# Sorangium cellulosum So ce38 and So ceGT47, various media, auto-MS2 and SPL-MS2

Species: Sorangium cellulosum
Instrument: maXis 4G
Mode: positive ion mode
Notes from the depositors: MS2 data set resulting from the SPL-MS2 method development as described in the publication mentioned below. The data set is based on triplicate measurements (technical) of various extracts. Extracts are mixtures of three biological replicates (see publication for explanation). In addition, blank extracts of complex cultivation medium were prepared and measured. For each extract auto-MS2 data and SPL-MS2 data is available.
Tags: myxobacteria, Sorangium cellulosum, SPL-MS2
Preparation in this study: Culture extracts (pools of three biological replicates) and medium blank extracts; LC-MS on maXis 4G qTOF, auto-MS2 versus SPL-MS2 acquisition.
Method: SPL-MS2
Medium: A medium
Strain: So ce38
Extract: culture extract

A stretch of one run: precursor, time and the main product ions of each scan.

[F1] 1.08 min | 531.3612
<pre>
266.0883 : 100
152.0575 : 24
267.0926 : 20
</pre>

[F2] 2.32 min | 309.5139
<pre>
205.0977 : 100
206.1008 : 14
204.1350 : 12
173.1304 : 7
177.1034 : 6
163.0506 : 5
187.1076 : 4
</pre>

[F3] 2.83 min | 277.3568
<pre>
213.1236 : 100
214.1264 : 12
254.1494 : 12
208.1446 : 6
255.1533 : 5
226.1547 : 5
252.1669 : 4
</pre>

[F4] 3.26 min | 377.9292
<pre>
243.0874 : 100
244.0901 : 17
213.1231 : 10
359.1329 : 9
198.0648 : 8
314.1826 : 7
239.1512 : 7
214.1195 : 6
297.1554 : 6
228.1358 : 6
</pre>

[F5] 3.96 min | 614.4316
<pre>
428.2481 : 100
313.1503 : 99
258.1079 : 79
259.0924 : 70
216.0983 : 70
213.1600 : 68
412.2183 : 62
276.1190 : 58
541.3321 : 58
329.1803 : 57
</pre>

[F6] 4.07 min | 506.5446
<pre>
247.1441 : 100
219.1492 : 92
346.2113 : 20
260.1609 : 18
248.1467 : 17
171.1130 : 14
220.1530 : 11
347.2145 : 8
301.1912 : 7
161.0912 : 6
</pre>

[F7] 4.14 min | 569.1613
<pre>
476.7392 : 100
477.2404 : 54
356.1443 : 33
455.2125 : 26
257.1245 : 21
227.1030 : 19
477.7434 : 17
467.7323 : 16
199.1074 : 15
385.1821 : 13
</pre>

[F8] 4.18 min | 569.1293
<pre>
476.7400 : 100
477.2410 : 47
356.1448 : 43
257.1248 : 27
227.1024 : 22
455.2122 : 22
467.7346 : 20
477.7425 : 16
468.2338 : 13
199.1086 : 12
</pre>

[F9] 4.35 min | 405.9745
<pre>
213.1238 : 100
242.1850 : 20
187.1082 : 16
240.1351 : 15
341.2185 : 14
214.1287 : 12
171.1129 : 10
254.1497 : 10
311.2066 : 10
188.1097 : 8
</pre>

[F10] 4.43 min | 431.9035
<pre>
271.0599 : 100
272.0643 : 16
242.1124 : 13
224.1025 : 9
313.1495 : 7
405.7560 : 6
200.1036 : 5
</pre>

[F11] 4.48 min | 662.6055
<pre>
331.1608 : 100
478.2278 : 20
332.1644 : 19
313.1497 : 11
479.2326 : 9
242.1138 : 7
332.1970 : 6
374.8685 : 5
</pre>

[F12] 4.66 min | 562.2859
<pre>
187.1082 : 100
334.1750 : 35
229.1189 : 33
335.1770 : 15
217.1344 : 14
245.1294 : 13
188.1109 : 13
376.1863 : 10
172.1077 : 9
330.1817 : 8
</pre>

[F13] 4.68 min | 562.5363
<pre>
187.1081 : 100
229.1184 : 43
334.1755 : 39
201.1240 : 19
245.1307 : 14
188.1089 : 14
335.1768 : 13
414.7323 : 10
376.1846 : 10
319.1765 : 10
</pre>

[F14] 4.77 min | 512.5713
<pre>
298.2123 : 100
227.1757 : 84
199.1806 : 35
299.2152 : 20
228.1789 : 13
369.2867 : 13
215.1388 : 9
397.2815 : 8
284.1976 : 6
200.1839 : 5
</pre>

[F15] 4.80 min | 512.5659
<pre>
298.2122 : 100
227.1755 : 76
199.1807 : 31
299.2150 : 17
228.1790 : 14
369.2861 : 10
215.1382 : 8
284.1945 : 8
397.2795 : 7
426.2488 : 6
</pre>

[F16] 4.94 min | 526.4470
<pre>
417.2226 : 100
227.1027 : 92
374.1700 : 76
417.7249 : 46
347.1916 : 42
191.1187 : 31
199.1080 : 27
277.1179 : 24
242.1866 : 23
372.6982 : 22
</pre>

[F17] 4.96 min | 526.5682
<pre>
417.2230 : 100
374.1701 : 80
227.1025 : 79
417.7238 : 55
347.1910 : 50
191.1179 : 36
372.6989 : 26
242.1858 : 25
375.1736 : 23
277.1186 : 23
</pre>

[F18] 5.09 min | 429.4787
<pre>
254.1607 : 100
217.1341 : 86
213.1238 : 63
245.1274 : 42
369.2247 : 34
237.1345 : 31
401.2303 : 24
185.1032 : 21
352.1963 : 18
218.1390 : 14
</pre>

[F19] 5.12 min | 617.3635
<pre>
258.1447 : 100
247.1437 : 21
465.2121 : 17
219.1491 : 15
233.1285 : 15
259.1470 : 14
371.2268 : 14
261.1254 : 9
360.2258 : 7
169.0974 : 7
</pre>

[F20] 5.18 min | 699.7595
<pre>
607.2961 : 100
536.2747 : 85
607.7971 : 69
536.7753 : 51
609.8087 : 33
608.2993 : 24
537.2756 : 22
610.3085 : 22
356.1440 : 20
518.2345 : 19
</pre>

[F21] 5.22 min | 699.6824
<pre>
536.2737 : 100
607.2957 : 83
607.7962 : 57
536.7750 : 56
609.8069 : 56
610.3113 : 31
554.7863 : 28
555.2897 : 24
608.2979 : 22
537.2784 : 19
</pre>

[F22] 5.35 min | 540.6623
<pre>
213.1599 : 100
312.2280 : 85
229.1543 : 28
185.1651 : 26
227.1754 : 25
214.1627 : 24
326.2429 : 24
313.2320 : 23
199.1801 : 12
397.3157 : 10
</pre>

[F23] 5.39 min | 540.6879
<pre>
213.1601 : 100
312.2279 : 97
227.1759 : 41
326.2437 : 32
185.1653 : 25
214.1627 : 20
229.1541 : 18
313.2308 : 16
425.3097 : 16
199.1801 : 12
</pre>

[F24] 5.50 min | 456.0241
<pre>
227.1756 : 100
199.1811 : 79
229.1557 : 38
231.1711 : 25
200.1842 : 15
228.1791 : 13
213.1595 : 10
340.2604 : 7
185.1658 : 6
232.1747 : 5
</pre>

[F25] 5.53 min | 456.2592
<pre>
227.1759 : 100
199.1810 : 82
229.1546 : 28
231.1710 : 19
200.1838 : 15
228.1791 : 15
185.1653 : 5
213.1606 : 4
230.1581 : 4
</pre>

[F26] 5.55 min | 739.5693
<pre>
412.2550 : 100
341.2172 : 76
299.1716 : 52
455.2129 : 41
227.1758 : 35
356.1458 : 31
199.1803 : 31
413.2574 : 31
525.3405 : 28
497.3446 : 27
</pre>

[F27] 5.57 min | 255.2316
<pre>
199.0759 : 100
227.0705 : 78
237.0546 : 35
181.0651 : 24
200.0792 : 13
228.0734 : 9
238.0574 : 6
209.0617 : 6
182.0700 : 5
171.0811 : 5
</pre>

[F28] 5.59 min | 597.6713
<pre>
270.1811 : 100
383.2649 : 54
369.2493 : 21
271.1842 : 14
482.3317 : 14
227.1764 : 13
256.1653 : 12
454.3385 : 11
215.1388 : 11
341.2527 : 11
</pre>

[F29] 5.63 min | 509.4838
<pre>
255.0654 : 100
256.0678 : 22
201.1385 : 10
257.1281 : 8
229.1332 : 7
344.1593 : 7
258.1316 : 4
265.1172 : 4
229.1213 : 4
</pre>

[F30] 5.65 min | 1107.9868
<pre>
439.3560 : 100
421.3456 : 44
440.3585 : 38
457.3662 : 36
422.3472 : 25
458.3670 : 13
615.3883 : 12
339.0901 : 10
381.3144 : 10
571.3959 : 9
</pre>

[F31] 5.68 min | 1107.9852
<pre>
439.3563 : 100
421.3455 : 68
457.3657 : 44
440.3580 : 32
422.3486 : 16
458.3680 : 15
295.1009 : 11
597.3796 : 11
441.3636 : 11
615.3909 : 10
</pre>

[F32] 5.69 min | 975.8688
<pre>
457.3666 : 100
439.3567 : 95
458.3691 : 45
421.3448 : 33
440.3587 : 29
615.3876 : 17
422.3489 : 16
339.0916 : 10
459.3752 : 10
331.2653 : 10
</pre>

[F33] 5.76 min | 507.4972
<pre>
245.1288 : 100
217.1337 : 63
263.1391 : 29
392.1966 : 24
360.1904 : 24
246.1315 : 21
218.1378 : 17
264.1415 : 9
393.1994 : 7
361.1964 : 5
</pre>

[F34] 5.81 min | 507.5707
<pre>
245.1287 : 100
217.1338 : 65
263.1393 : 33
392.1961 : 27
360.1910 : 21
246.1311 : 14
218.1362 : 10
393.2003 : 8
361.1934 : 6
410.2072 : 4
</pre>

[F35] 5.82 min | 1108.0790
<pre>
439.3557 : 100
421.3459 : 93
440.3593 : 43
457.3656 : 29
422.3483 : 24
597.3744 : 19
458.3697 : 18
553.3868 : 16
321.0804 : 16
571.3969 : 14
</pre>

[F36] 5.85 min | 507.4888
<pre>
245.1284 : 100
217.1335 : 87
263.1384 : 44
360.1914 : 28
392.1962 : 28
246.1313 : 20
218.1361 : 10
393.2009 : 10
361.1945 : 8
502.2139 : 7
</pre>

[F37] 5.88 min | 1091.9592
<pre>
439.3558 : 100
421.3448 : 48
440.3597 : 43
506.8878 : 40
506.2200 : 31
506.5568 : 27
457.3669 : 24
422.3490 : 21
507.2209 : 20
381.3141 : 12
</pre>

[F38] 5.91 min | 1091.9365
<pre>
439.3561 : 100
421.3451 : 61
506.5546 : 41
440.3605 : 40
506.2198 : 37
506.8892 : 37
507.2211 : 32
422.3506 : 24
457.3661 : 24
507.5539 : 16
</pre>

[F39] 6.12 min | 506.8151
<pre>
215.9978 : 100
217.0823 : 67
243.9928 : 64
425.2860 : 58
286.1032 : 57
217.9947 : 56
317.1453 : 54
445.2394 : 54
212.1387 : 52
189.0872 : 50
</pre>

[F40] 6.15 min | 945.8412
<pre>
439.3560 : 100
421.3451 : 63
440.3600 : 36
457.3665 : 24
422.3471 : 22
571.3979 : 13
409.3484 : 8
423.3602 : 8
403.3348 : 7
598.3810 : 7
</pre>

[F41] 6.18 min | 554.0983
<pre>
227.1138 : 100
221.1284 : 75
356.1561 : 58
249.1235 : 55
231.1132 : 46
243.1342 : 40
390.2010 : 37
267.1085 : 29
187.1446 : 28
469.2403 : 27
</pre>

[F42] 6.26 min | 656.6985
<pre>
344.1960 : 100
231.1130 : 88
277.1178 : 85
243.1340 : 83
249.1232 : 81
215.1387 : 43
491.2479 : 43
295.1279 : 38
221.1281 : 38
408.2108 : 27
</pre>

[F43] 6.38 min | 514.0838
<pre>
205.0977 : 100
256.1286 : 90
298.2125 : 83
227.1760 : 76
188.0711 : 72
327.2022 : 68
355.1969 : 52
276.1334 : 50
199.1803 : 46
426.2329 : 44
</pre>

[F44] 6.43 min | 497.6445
<pre>
237.2214 : 100
329.2676 : 89
311.2571 : 81
219.2108 : 67
255.2313 : 56
238.2248 : 42
229.1794 : 41
243.1960 : 38
330.2706 : 32
220.2153 : 18
</pre>

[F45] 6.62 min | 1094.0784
<pre>
321.1535 : 100
271.1175 : 79
307.1376 : 51
293.1220 : 31
253.1068 : 31
257.1030 : 28
453.1949 : 28
239.0909 : 27
289.1289 : 23
431.1927 : 19
</pre>

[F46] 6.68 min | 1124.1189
<pre>
321.1534 : 100
323.1338 : 53
321.1902 : 28
271.1174 : 26
322.1568 : 20
324.1359 : 16
483.2039 : 15
604.3050 : 13
604.6390 : 13
905.9556 : 11
</pre>

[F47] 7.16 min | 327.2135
<pre>
291.0616 : 100
309.0733 : 12
292.0653 : 11
327.2132 : 10
209.9927 : 8
234.9982 : 5
208.9849 : 5
294.0618 : 4
293.0570 : 4
</pre>

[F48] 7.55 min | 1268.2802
<pre>
321.1534 : 100
321.1900 : 33
271.1173 : 27
307.1374 : 24
467.2101 : 16
322.1587 : 13
289.1260 : 12
431.1898 : 10
253.1069 : 9
641.2969 : 8
</pre>

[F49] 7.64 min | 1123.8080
<pre>
321.1539 : 100
271.1176 : 77
307.1390 : 52
289.1281 : 40
171.1375 : 27
253.1073 : 26
239.0915 : 25
335.2060 : 23
257.1019 : 23
453.1957 : 21
</pre>

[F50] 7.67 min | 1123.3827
<pre>
337.1486 : 100
321.1543 : 96
271.1176 : 95
321.1904 : 57
307.1384 : 55
957.5040 : 42
289.1268 : 38
253.1064 : 32
322.1565 : 31
257.1030 : 25
</pre>

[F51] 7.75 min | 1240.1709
<pre>
321.1548 : 100
271.1179 : 38
321.1906 : 29
307.1390 : 25
439.1805 : 22
322.1575 : 17
253.1074 : 13
467.2112 : 13
289.1282 : 11
431.1901 : 11
</pre>

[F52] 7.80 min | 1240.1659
<pre>
321.1547 : 100
271.1177 : 39
321.1905 : 28
307.1389 : 24
439.1795 : 21
322.1576 : 17
253.1070 : 14
431.1900 : 11
289.1283 : 10
467.2115 : 9
</pre>

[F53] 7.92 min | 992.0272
<pre>
321.1541 : 100
323.1333 : 87
171.1383 : 38
271.1170 : 35
322.1548 : 20
349.2206 : 20
189.1496 : 20
161.0810 : 14
273.0968 : 14
324.1369 : 12
</pre>

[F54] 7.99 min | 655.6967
<pre>
271.1173 : 100
171.1382 : 85
253.1074 : 71
257.1011 : 41
307.1389 : 34
289.1277 : 23
239.0916 : 20
161.0813 : 19
281.1748 : 18
245.1014 : 17
</pre>

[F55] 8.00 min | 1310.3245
<pre>
307.1382 : 100
271.1173 : 98
349.2218 : 83
453.1943 : 77
253.1070 : 57
335.2065 : 57
321.1542 : 44
431.1901 : 40
189.1482 : 32
289.1274 : 30
</pre>

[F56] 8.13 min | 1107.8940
<pre>
321.1543 : 100
271.1177 : 54
307.1388 : 37
321.1908 : 31
253.1070 : 26
289.1284 : 18
322.1577 : 15
161.1173 : 11
431.1897 : 11
467.2112 : 9
</pre>

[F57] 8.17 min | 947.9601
<pre>
321.1541 : 100
271.1170 : 63
253.1058 : 32
321.1909 : 31
307.1398 : 26
289.1285 : 21
322.1579 : 17
431.1898 : 17
245.1030 : 16
467.2109 : 11
</pre>

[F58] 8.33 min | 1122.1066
<pre>
271.1177 : 100
307.1387 : 49
321.1537 : 49
253.1076 : 33
289.1277 : 33
239.0913 : 29
349.2213 : 25
257.1016 : 25
171.1376 : 20
453.1956 : 19
</pre>

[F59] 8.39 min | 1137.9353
<pre>
271.1175 : 100
323.1336 : 87
321.1536 : 86
307.1383 : 78
349.2216 : 44
171.1381 : 41
289.1282 : 39
253.1071 : 35
189.1482 : 34
469.1897 : 27
</pre>

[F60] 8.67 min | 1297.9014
<pre>
321.1541 : 100
271.1179 : 44
349.2219 : 38
307.1383 : 24
365.2150 : 17
467.2119 : 16
431.1897 : 15
322.1560 : 14
253.1068 : 13
189.1484 : 11
</pre>

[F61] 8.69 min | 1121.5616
<pre>
321.1542 : 100
307.1382 : 60
271.1176 : 55
349.2216 : 41
289.1274 : 37
171.1385 : 29
322.1568 : 22
281.1740 : 20
253.1080 : 18
272.1203 : 16
</pre>

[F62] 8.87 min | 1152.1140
<pre>
271.1175 : 100
321.1537 : 87
337.1491 : 84
307.1376 : 60
289.1269 : 49
349.2218 : 48
253.1077 : 34
189.1490 : 23
338.1517 : 22
272.1214 : 19
</pre>

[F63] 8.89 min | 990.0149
<pre>
321.1544 : 100
349.2200 : 37
439.1801 : 32
171.1378 : 27
271.1176 : 27
322.1573 : 21
307.1385 : 20
509.2935 : 14
289.1258 : 12
189.1485 : 11
</pre>

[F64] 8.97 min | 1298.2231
<pre>
321.1540 : 100
337.1488 : 49
349.2215 : 31
322.1583 : 17
497.2208 : 13
171.1384 : 11
271.1180 : 11
189.1487 : 9
453.1946 : 9
338.1525 : 9
</pre>

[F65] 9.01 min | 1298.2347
<pre>
321.1543 : 100
337.1483 : 60
349.2216 : 37
497.2209 : 21
322.1570 : 17
271.1165 : 17
1282.6398 : 13
293.1228 : 13
350.2248 : 12
257.1014 : 11
</pre>

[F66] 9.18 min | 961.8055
<pre>
271.1179 : 100
441.3706 : 92
257.1002 : 62
253.1081 : 60
307.1386 : 50
423.3612 : 44
239.0922 : 39
171.1390 : 35
442.3754 : 35
272.1221 : 33
</pre>

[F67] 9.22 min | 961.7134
<pre>
423.3615 : 100
441.3719 : 92
442.3752 : 36
424.3652 : 34
599.3929 : 18
405.3505 : 12
203.1795 : 8
321.0813 : 8
600.3961 : 8
163.0601 : 8
</pre>

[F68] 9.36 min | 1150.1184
<pre>
321.1542 : 100
349.2218 : 35
271.1174 : 24
322.1573 : 17
171.1386 : 16
189.1490 : 12
281.1754 : 7
289.1276 : 6
350.2249 : 6
303.1433 : 5
</pre>

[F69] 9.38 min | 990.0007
<pre>
321.1544 : 100
171.1380 : 42
271.1165 : 36
349.2216 : 31
189.1490 : 27
322.1582 : 16
281.1745 : 15
303.1439 : 10
350.2241 : 10
161.0811 : 9
</pre>

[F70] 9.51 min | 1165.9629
<pre>
321.1541 : 100
337.1492 : 52
349.2206 : 38
171.1388 : 37
322.1584 : 27
271.1183 : 25
189.1489 : 22
943.5242 : 20
281.1748 : 18
161.0817 : 15
</pre>

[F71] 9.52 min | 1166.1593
<pre>
321.1537 : 100
337.1478 : 52
349.2210 : 31
171.1383 : 27
322.1564 : 20
189.1482 : 19
271.1176 : 19
281.1752 : 13
338.1524 : 10
497.2187 : 9
</pre>

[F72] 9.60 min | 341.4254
<pre>
324.1954 : 100
200.0706 : 21
325.1985 : 20
268.2056 : 19
217.0972 : 15
158.0603 : 13
196.1117 : 9
282.1841 : 9
156.0803 : 8
208.1111 : 7
</pre>

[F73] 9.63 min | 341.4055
<pre>
324.1959 : 100
325.1983 : 17
200.0706 : 12
268.2062 : 12
158.0603 : 10
217.0976 : 10
156.0811 : 6
282.1832 : 6
196.1129 : 5
240.1021 : 4
</pre>

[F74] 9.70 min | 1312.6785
<pre>
321.1535 : 100
271.1178 : 25
349.2215 : 16
307.1368 : 16
272.1205 : 12
289.1272 : 11
467.2116 : 10
423.3629 : 10
441.3757 : 9
627.2877 : 9
</pre>

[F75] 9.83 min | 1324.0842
<pre>
321.1541 : 100
217.1802 : 54
377.2521 : 35
271.1180 : 33
199.1701 : 20
322.1570 : 19
307.1376 : 16
1135.5662 : 15
378.2541 : 13
431.1942 : 13
</pre>

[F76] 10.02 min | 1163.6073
<pre>
321.1537 : 100
271.1178 : 54
199.1694 : 40
217.1806 : 37
337.1490 : 32
322.1580 : 26
349.2225 : 22
253.1053 : 19
307.1381 : 18
289.1272 : 17
</pre>

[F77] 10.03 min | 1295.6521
<pre>
321.1541 : 100
271.1169 : 42
199.1692 : 36
307.1378 : 32
377.2527 : 29
217.1796 : 29
439.1782 : 29
322.1566 : 16
467.2114 : 14
431.1888 : 13
</pre>

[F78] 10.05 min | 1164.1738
<pre>
321.1542 : 100
199.1696 : 46
271.1173 : 45
217.1797 : 34
377.2509 : 26
307.1382 : 25
322.1576 : 23
253.1068 : 22
289.1276 : 13
431.1890 : 13
</pre>

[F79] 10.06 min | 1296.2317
<pre>
321.1542 : 100
271.1174 : 36
217.1796 : 29
377.2524 : 27
439.1800 : 25
199.1695 : 25
307.1379 : 19
322.1577 : 14
431.1890 : 13
289.1278 : 13
</pre>

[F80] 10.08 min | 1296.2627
<pre>
321.1539 : 100
271.1168 : 55
439.1802 : 40
307.1383 : 28
377.2516 : 28
217.1793 : 26
322.1580 : 24
199.1698 : 22
253.1068 : 20
289.1272 : 17
</pre>

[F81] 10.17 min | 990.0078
<pre>
321.1548 : 100
171.1382 : 38
271.1178 : 36
349.2210 : 23
189.1488 : 21
322.1577 : 21
289.1295 : 10
281.1754 : 9
303.1447 : 6
941.5121 : 6
</pre>

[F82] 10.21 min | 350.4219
<pre>
221.1539 : 100
175.1485 : 21
222.1579 : 18
203.1441 : 18
147.1180 : 12
163.1097 : 7
185.1324 : 6
</pre>

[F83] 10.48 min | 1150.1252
<pre>
321.1536 : 100
349.2213 : 35
171.1381 : 19
271.1166 : 16
322.1571 : 13
189.1486 : 13
350.2250 : 7
303.1448 : 6
281.1742 : 6
481.2253 : 5
</pre>

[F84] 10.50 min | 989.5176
<pre>
321.1544 : 100
271.1174 : 46
349.2202 : 38
171.1383 : 32
189.1496 : 25
281.1734 : 15
161.0813 : 14
322.1573 : 13
289.1266 : 11
303.1415 : 9
</pre>

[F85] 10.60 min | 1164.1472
<pre>
321.1542 : 100
271.1172 : 65
199.1696 : 55
217.1798 : 47
377.2525 : 31
307.1379 : 26
322.1572 : 18
289.1277 : 15
253.1072 : 15
467.2111 : 13
</pre>

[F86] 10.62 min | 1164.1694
<pre>
321.1546 : 100
199.1699 : 58
271.1169 : 50
217.1799 : 49
377.2527 : 33
307.1377 : 31
253.1075 : 19
289.1282 : 16
322.1570 : 16
431.1899 : 11
</pre>

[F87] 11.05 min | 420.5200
<pre>
303.2321 : 100
304.2353 : 21
175.1481 : 17
320.2572 : 8
305.2402 : 7
189.1653 : 6
147.1182 : 5
</pre>

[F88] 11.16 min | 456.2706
<pre>
456.2709 : 100
434.2866 : 12
327.1932 : 7
328.1990 : 5
</pre>

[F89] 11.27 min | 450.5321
<pre>
303.2320 : 100
304.2359 : 25
175.1481 : 17
321.2412 : 16
181.1222 : 9
187.1495 : 9
285.2204 : 8
147.1176 : 7
156.1019 : 7
149.1344 : 6
</pre>

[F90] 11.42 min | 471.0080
<pre>
341.2091 : 100
342.2105 : 47
300.1582 : 36
</pre>

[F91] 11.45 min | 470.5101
<pre>
341.2095 : 100
342.2120 : 38
</pre>

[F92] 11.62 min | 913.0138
<pre>
470.2868 : 100
448.3036 : 28
319.2257 : 20
471.2907 : 16
449.3076 : 8
320.2297 : 6
301.2161 : 5
</pre>

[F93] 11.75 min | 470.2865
<pre>
470.2870 : 100
468.2706 : 15
341.2095 : 14
448.3051 : 10
446.2824 : 5
300.1566 : 5
</pre>

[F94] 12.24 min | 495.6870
<pre>
247.1481 : 100
235.1479 : 89
249.1645 : 81
223.1476 : 75
261.1639 : 74
183.1172 : 71
233.1320 : 66
221.1321 : 63
207.1181 : 62
237.1632 : 62
</pre>

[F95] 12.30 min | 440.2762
<pre>
440.2757 : 100
311.1964 : 10
312.2012 : 2
284.1632 : 2
326.2080 : 2
</pre>

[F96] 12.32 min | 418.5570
<pre>
289.2160 : 100
290.2194 : 23
175.1485 : 12
156.1026 : 7
147.1182 : 7
</pre>

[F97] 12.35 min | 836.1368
<pre>
289.2157 : 100
290.2184 : 24
418.2931 : 23
419.2983 : 8
156.1032 : 7
175.1472 : 5
147.1169 : 5
291.2271 : 4
</pre>

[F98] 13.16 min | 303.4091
<pre>
175.1483 : 100
187.1478 : 92
</pre>

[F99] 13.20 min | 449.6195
<pre>
303.2320 : 100
304.2339 : 31
341.1768 : 11
305.2393 : 5
175.1476 : 5
285.2200 : 4
</pre>

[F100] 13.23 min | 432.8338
<pre>
303.2325 : 100
304.2353 : 20
175.1485 : 13
156.1026 : 4
147.1178 : 4
</pre>
